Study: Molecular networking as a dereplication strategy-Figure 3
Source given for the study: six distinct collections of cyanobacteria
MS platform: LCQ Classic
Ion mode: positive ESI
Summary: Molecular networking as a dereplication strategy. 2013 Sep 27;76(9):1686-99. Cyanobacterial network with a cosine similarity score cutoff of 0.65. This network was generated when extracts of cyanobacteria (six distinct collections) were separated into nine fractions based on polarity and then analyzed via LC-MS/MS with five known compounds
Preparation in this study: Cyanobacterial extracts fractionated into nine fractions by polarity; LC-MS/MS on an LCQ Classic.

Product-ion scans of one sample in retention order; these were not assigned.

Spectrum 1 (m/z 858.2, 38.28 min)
- Dominant [50-100%]: 751.4
- Major [15-50%]: 416.1,646.2,858.3
- Minor [4-15%]: 376.9,561.0,674.1

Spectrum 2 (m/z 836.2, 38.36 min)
- Dominant [50-100%]: 593.1,682.1,836.2
- Major [15-50%]: 683.1,729.6,747.3,751.2
- Minor [4-15%]: 522.9,581.0,610.9,695.9,777.7
- Trace [0-4%]: 594.1,749.2

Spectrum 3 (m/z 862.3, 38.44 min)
- Dominant [50-100%]: 862.3
- Major [15-50%]: 593.1,594.1,708.2
- Minor [4-15%]: 709.2,747.2
- Trace [0-4%]: 504.2,576.4,748.4

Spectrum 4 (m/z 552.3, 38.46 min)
- Dominant [50-100%]: 460.1
- Major [15-50%]: 255.6
- Minor [4-15%]: 210.2,266.7,304.0,308.3,323.0,375.0,381.0,399.2,410.6,415.1,417.1,442.3,458.9,473.2,495.1

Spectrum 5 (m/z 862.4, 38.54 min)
- Dominant [50-100%]: 593.1,862.3
- Major [15-50%]: 594.1,708.2,709.1
- Minor [4-15%]: 747.3
- Trace [0-4%]: 393.6,571.1

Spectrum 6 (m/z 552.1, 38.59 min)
- Dominant [50-100%]: 460.0
- Major [15-50%]: 176.0,227.3,534.0
- Minor [4-15%]: 175.1,190.7,212.8,235.2,263.3,267.1,267.9,280.2,280.8,306.8,345.0,346.1,358.0,399.1,415.0,455.0,469.4,534.7

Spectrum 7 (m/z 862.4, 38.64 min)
- Dominant [50-100%]: 862.3
- Major [15-50%]: 593.1,708.1,709.2
- Minor [4-15%]: 594.1,747.2
- Trace [0-4%]: 537.2,748.2

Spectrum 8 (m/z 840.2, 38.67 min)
- Dominant [50-100%]: 571.0,597.7
- Major [15-50%]: 311.3,397.0,482.0,822.0
- Minor [4-15%]: 331.0,359.0,434.0,570.0,592.0,777.2,779.3,795.9

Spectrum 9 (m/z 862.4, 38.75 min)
- Dominant [50-100%]: 862.3
- Major [15-50%]: 593.1,594.0,708.1,709.2
- Minor [4-15%]: 747.1,748.3
- Trace [0-4%]: 443.8,483.9,612.1

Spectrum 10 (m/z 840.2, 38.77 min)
- Dominant [50-100%]: 570.9,822.1
- Major [15-50%]: 328.0,344.6,358.9,397.1,443.7,463.8,482.0,559.2,597.1,630.0,725.2
- Minor [4-15%]: 405.1,556.9,733.2,790.2,821.1,840.3

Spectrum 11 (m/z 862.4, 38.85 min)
- Dominant [50-100%]: 862.3
- Major [15-50%]: 593.1,594.1,708.2,709.2
- Minor [4-15%]: 747.2
- Trace [0-4%]: 504.3,537.0,538.0,571.2,748.3

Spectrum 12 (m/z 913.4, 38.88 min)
- Dominant [50-100%]: 913.4
- Minor [4-15%]: 657.3
- Trace [0-4%]: 636.3,658.3,660.2,752.4,773.1,853.5
